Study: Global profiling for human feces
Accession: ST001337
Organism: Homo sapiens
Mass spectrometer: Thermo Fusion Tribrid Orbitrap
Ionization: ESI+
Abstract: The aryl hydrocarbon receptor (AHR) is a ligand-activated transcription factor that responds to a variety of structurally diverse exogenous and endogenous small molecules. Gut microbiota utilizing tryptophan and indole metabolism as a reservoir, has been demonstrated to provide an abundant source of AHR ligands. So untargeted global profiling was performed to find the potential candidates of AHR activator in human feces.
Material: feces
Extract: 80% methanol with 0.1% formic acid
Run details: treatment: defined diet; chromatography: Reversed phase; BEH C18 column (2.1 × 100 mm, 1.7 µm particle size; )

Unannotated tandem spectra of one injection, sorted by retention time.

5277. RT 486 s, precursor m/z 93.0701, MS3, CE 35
    mass/charge  norm. int. (%)
         68.983              72
         77.039             100
         77.194              62

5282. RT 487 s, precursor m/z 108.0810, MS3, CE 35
    mass/charge  norm. int. (%)
         53.039               5
         65.039              20
         67.055              21
         79.054              12
         81.070              13
         91.055               5
         93.057              36
         96.820               5
        108.081             100

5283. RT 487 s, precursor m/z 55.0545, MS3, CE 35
    mass/charge  norm. int. (%)
         51.097              84
         51.560              86
         52.193              82
         52.381              85
         52.513             100
         53.380              96

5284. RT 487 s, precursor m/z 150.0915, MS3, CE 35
    mass/charge  norm. int. (%)
         55.018               8
        107.074              10
        108.081             100
        122.098              10
        148.188              13
        150.092              71

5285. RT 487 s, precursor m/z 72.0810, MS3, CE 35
    mass/charge  norm. int. (%)
         50.756               6
         53.337               5
         55.055              19
         56.050              12
         57.058              24
         70.066              19
         70.085               6
         72.081             100

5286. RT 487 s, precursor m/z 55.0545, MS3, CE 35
    mass/charge  norm. int. (%)
         51.104             100
         53.400              90

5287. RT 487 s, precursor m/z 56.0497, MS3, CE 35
    mass/charge  norm. int. (%)
         56.050             100
         56.190              43

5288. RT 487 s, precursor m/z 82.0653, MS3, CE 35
    mass/charge  norm. int. (%)
         54.492              43
         55.054             100
         75.211              42

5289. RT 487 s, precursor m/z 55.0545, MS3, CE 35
    mass/charge  norm. int. (%)
         50.212             100
         53.039              90

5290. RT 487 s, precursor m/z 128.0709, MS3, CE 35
    mass/charge  norm. int. (%)
         96.757             100

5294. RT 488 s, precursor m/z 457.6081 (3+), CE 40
    mass/charge  norm. int. (%)
         59.049               3
         73.029              15
         81.034               4
         83.049               3
         87.044              28
         89.060             100
         95.049               6
         99.044               5
        111.044               6
        133.086              29
        137.060               4
        155.071               3
        177.112               5
        178.281               4

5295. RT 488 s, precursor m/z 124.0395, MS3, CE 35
    mass/charge  norm. int. (%)
         59.605               5
         78.034              29
         80.050              45
         96.045              11
        104.611               5
        124.040             100

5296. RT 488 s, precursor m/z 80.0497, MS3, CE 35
    mass/charge  norm. int. (%)
         53.039              15
         80.050             100

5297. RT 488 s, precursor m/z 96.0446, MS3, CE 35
    mass/charge  norm. int. (%)
         52.830               4
         68.050              10
         78.034              13
         96.045             100

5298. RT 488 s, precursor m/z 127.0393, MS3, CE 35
    mass/charge  norm. int. (%)
         50.049               4
         53.039              16
         74.783               5
         92.330               5
        109.029               8
        116.402               5
        127.039             100

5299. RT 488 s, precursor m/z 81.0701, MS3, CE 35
    mass/charge  norm. int. (%)
         53.039             100
         58.012              45
         79.055              88
         81.070              70

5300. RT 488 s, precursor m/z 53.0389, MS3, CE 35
    mass/charge  norm. int. (%)
         51.023             100

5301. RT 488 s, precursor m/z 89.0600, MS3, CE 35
    mass/charge  norm. int. (%)
         67.995              93
         76.491             100

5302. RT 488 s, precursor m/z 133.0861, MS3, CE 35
    mass/charge  norm. int. (%)
         60.736              82
         68.643              85
         69.674              95
         69.783              93
         75.484              84
         78.211              88
         80.921              86
         84.241              85
         88.815              91
         90.670              96
         93.767              93
         93.890              75
         97.795              91
        103.363              82
        106.314              90
        115.683              79
        120.117              75
        122.580              88
        126.211             100
        126.981              83

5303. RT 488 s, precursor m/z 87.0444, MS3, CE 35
    mass/charge  norm. int. (%)
         58.065              97
         81.989             100

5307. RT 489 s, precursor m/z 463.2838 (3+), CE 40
    mass/charge  norm. int. (%)
         73.029              14
         83.049               3
         87.044              27
         89.060             100
         95.050               5
         99.044               5
        111.044               9
        113.060               3
        133.086              35
        137.060               5
        177.112               5
        178.287               6
        195.123               3

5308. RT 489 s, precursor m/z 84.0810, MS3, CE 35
    mass/charge  norm. int. (%)
         55.055               6
         56.050              43
         63.536               3
         66.548               3
         70.834               3
         74.174               3
         82.065               7
         84.081             100

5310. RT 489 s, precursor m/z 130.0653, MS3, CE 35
    mass/charge  norm. int. (%)
         53.325              11
         53.717              11
         55.378              11
         59.145              11
         59.692              12
         61.171              11
         61.526              11
         63.895              11
         67.984              12
         71.119              12
         73.613              12
         79.011              11
         81.082              11
         86.284              11
         97.510              11
         99.199              13
        103.054              14
        104.807              11
        109.973              11
        114.714              12
        122.404              11
        130.065             100

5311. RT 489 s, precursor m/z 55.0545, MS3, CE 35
    mass/charge  norm. int. (%)
         54.162             100

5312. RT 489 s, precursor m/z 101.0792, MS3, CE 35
    mass/charge  norm. int. (%)
         50.565              82
         54.990              96
         71.216              92
         84.439              86
         89.579             100

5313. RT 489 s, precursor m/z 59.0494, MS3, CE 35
    mass/charge  norm. int. (%)
         50.242              91
         51.422              99
         52.394              90
         52.994             100

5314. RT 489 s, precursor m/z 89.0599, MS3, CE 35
    mass/charge  norm. int. (%)
         55.730             100
         59.212              77
         59.532              86
         61.519              82
         63.086              84
         63.432              94
         64.450              76
         66.315              81
         71.009              72
         71.934              80
         72.193              72
         74.867              86
         78.394              77
         82.442              75
         87.384              80

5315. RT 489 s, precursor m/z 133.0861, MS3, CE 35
    mass/charge  norm. int. (%)
         92.930              88
        120.230             100

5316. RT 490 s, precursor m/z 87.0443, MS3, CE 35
    mass/charge  norm. int. (%)
         50.183             100
         51.093              67
         52.293              70
         56.961              75
         57.435              62
         63.010              63
         64.802              70
         64.924              72
         65.840              73
         66.786              76
         68.400              87
         69.564              89
         69.904              68
         73.369              67
         73.408              72
         74.527              70
         78.650              69
         79.540              69
         82.606              79
         84.857              64

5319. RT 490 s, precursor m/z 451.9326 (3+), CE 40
    mass/charge  norm. int. (%)
         73.029              16
         87.044              23
         89.060             100
         90.063               3
         95.050               5
         99.044               7
        110.072               4
        111.044               4
        113.060               4
        133.086              32
        137.059               4
        177.113               4
        178.268               9
        178.288              19
        313.568               3

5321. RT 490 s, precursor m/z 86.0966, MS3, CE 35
    mass/charge  norm. int. (%)
         50.814              64
         52.601              65
         53.739              67
         54.090              68
         55.284              59
         56.776              66
         61.517              74
         63.949              64
         64.453             100
         64.600              67
         66.591              77
         67.040              68
         67.170              71
         68.163              69
         68.577              72
         76.935              62
         80.048              76
         83.367              64

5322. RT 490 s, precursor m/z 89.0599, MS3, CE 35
    mass/charge  norm. int. (%)
         51.949              86
         52.883              97
         55.330             100
         56.263              84
         64.067              81
         65.974              89
         69.515              84
         71.911              75
         78.590              94
         79.871              82
         85.063              96
         85.074              95
         86.437              90

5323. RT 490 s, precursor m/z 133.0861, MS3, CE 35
    mass/charge  norm. int. (%)
         52.640              79
         54.309              83
         57.022              68
         57.899              72
         60.647              78
         61.592              73
         69.641              74
         73.514              68
         74.510              78
         82.934              72
         86.469              74
         88.549              68
         90.203              74
         91.532              73
         96.094              69
         98.893              83
        101.393              76
        101.817              74
        111.425             100
        112.473              68
        114.137              75
        115.981              67

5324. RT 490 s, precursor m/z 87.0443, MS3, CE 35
    mass/charge  norm. int. (%)
         57.463             100

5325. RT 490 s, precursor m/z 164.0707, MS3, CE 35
    mass/charge  norm. int. (%)
         62.929               8
         77.727               9
         91.055              15
         93.070              17
         95.049              10
        119.999               9
        136.075             100
        140.051              10
        148.186              10
        162.217               9

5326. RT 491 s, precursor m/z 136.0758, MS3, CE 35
    mass/charge  norm. int. (%)
         54.746              74
         56.128              76
         57.798              81
         60.939              77
         64.212              73
         65.910              96
         67.301              75
         72.794              74
         74.993              95
         75.402              75
         76.421              78
         77.039             100
         90.993              74
         91.595              90
         93.070              88
         93.341              75
         93.951              87
        104.810              87
        108.413              84
        112.123              81
        132.266              81
        134.470              77

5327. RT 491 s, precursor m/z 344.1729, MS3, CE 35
    mass/charge  norm. int. (%)
        108.081              14
        120.081              22
        121.089              52
        122.096               6
        132.080               5
        134.096               6
        136.076              61
        162.091               6
        164.071             100
        165.078               4
        166.087              12
        178.086               5
        179.094              18
        180.102              30
        211.123              29
        212.131              26
        225.139              20
        226.146               4
        270.137               5
        271.142              14
        285.160              57
        344.172               7

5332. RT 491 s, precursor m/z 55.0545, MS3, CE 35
    mass/charge  norm. int. (%)
         51.308              76
         52.887             100
         53.039              79
         53.434              96

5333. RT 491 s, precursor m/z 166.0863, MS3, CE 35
    mass/charge  norm. int. (%)
         59.881               4
         79.055               7
         82.088               4
         96.081             100
        106.065              78
        107.073              32
        120.081              19
        121.089               6
        122.097               7
        124.076              28
        140.050               4
        148.076               9
        148.172               7
        164.050               5
        166.088              18

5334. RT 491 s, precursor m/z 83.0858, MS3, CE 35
    mass/charge  norm. int. (%)
         53.039              11
         55.054             100

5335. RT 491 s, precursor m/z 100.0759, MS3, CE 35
    mass/charge  norm. int. (%)
         55.054               9
         56.050              52
         65.188               9
        100.076             100

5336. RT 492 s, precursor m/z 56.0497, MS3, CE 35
    mass/charge  norm. int. (%)
         50.119              34
         50.663              29
         50.747              27
         51.183              38
         52.191              32
         56.050             100

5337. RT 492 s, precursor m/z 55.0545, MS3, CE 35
    mass/charge  norm. int. (%)
         51.353              89
         51.729             100
         53.221              95

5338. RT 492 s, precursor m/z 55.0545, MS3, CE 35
    mass/charge  norm. int. (%)
         50.045             100
         51.131              95
         51.836              85

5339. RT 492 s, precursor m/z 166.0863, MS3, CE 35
    mass/charge  norm. int. (%)
         79.055               5
         81.057               4
         93.058               5
         96.081             100
        106.065              51
        107.073              24
        120.081              18
        121.089               4
        122.097               9
        124.076              30
        148.077               6
        166.089              14

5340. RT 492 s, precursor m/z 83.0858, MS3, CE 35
    mass/charge  norm. int. (%)
         51.948              11
         55.054             100
         65.038               9
         65.676              10

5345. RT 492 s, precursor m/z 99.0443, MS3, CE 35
    mass/charge  norm. int. (%)
         89.038             100

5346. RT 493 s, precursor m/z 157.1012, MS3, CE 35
    mass/charge  norm. int. (%)
        113.340              15
        115.332              13
        141.070              41
        142.078             100
        148.186              16
        157.102              24

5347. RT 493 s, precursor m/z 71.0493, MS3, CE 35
    mass/charge  norm. int. (%)
         51.023              59
         65.039             100

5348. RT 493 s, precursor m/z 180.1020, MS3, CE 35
    mass/charge  norm. int. (%)
        106.065               4
        107.072              10
        108.081               6
        110.097              25
        120.081              97
        121.089             100
        134.097              14
        135.105               7
        136.112              11
        138.091              52
        148.170               4
        162.092              19
        178.258               5
        178.297               8
        180.102              66

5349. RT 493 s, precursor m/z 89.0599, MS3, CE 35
    mass/charge  norm. int. (%)
         57.872              88
         64.113              85
         70.969              90
         72.751              79
         73.900              77
         75.934              76
         78.562              82
         79.552              85
         80.447              95
         80.790             100
         81.697              69
         83.294             100
         85.813              78
         86.065              96

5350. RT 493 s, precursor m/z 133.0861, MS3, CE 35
    mass/charge  norm. int. (%)
         63.920              84
         89.839              88
         89.964             100
        128.647              83

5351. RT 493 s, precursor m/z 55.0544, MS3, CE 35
    mass/charge  norm. int. (%)
         50.144             100
         51.029              71
         51.880              73

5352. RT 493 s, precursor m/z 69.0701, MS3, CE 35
    mass/charge  norm. int. (%)
         50.401              88
         53.033             100

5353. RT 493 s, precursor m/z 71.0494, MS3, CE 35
    mass/charge  norm. int. (%)
         51.024              82
         51.477              76
         52.026              77
         55.674              90
         57.257              78
         61.723              76
         61.968              75
         63.287             100
         64.631              84
         65.455              71
         67.087             100

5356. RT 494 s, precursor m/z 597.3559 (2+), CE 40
    mass/charge  norm. int. (%)
         55.054             100
         56.058              20
         83.086              39
         84.089              13
         89.060              38
        108.081              18
        109.084               8
        124.076              20
        126.091              28
        127.095              11
        133.086              14
        152.071              18
        153.074              11
        166.086              78
        167.090              42
        168.092              12
        178.087              19
        178.271              15
        178.291               9
        179.090              10
        180.103              34
        181.106              17

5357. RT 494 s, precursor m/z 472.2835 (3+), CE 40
    mass/charge  norm. int. (%)
         73.029              13
         81.034               4
         87.044              24
         89.060             100
         95.050               6
         99.044               5
        111.044               6
        124.075               5
        133.086              33
        137.060               4
        168.066               3
        177.112               5
        178.282               3
        180.102              63

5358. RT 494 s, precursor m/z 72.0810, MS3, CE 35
    mass/charge  norm. int. (%)
         55.055              17
         56.050              10
         57.058              18
         68.397               6
         70.065              17
         72.081             100

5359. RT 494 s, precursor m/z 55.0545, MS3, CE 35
    mass/charge  norm. int. (%)
         50.573             100

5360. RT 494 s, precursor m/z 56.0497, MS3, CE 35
    mass/charge  norm. int. (%)
         50.957              28
         53.788              31
         53.796              29
         56.050             100

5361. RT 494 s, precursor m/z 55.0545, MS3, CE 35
    mass/charge  norm. int. (%)
         52.757             100

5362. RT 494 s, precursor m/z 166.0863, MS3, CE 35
    mass/charge  norm. int. (%)
         96.081             100
        106.065              19
        107.073              18
        110.530              11
        124.077              21
        148.171              16

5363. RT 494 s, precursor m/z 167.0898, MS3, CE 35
    mass/charge  norm. int. (%)
         80.046              36
         97.084             100
        107.070              39
        123.100              32
        125.080              33
        148.176              54
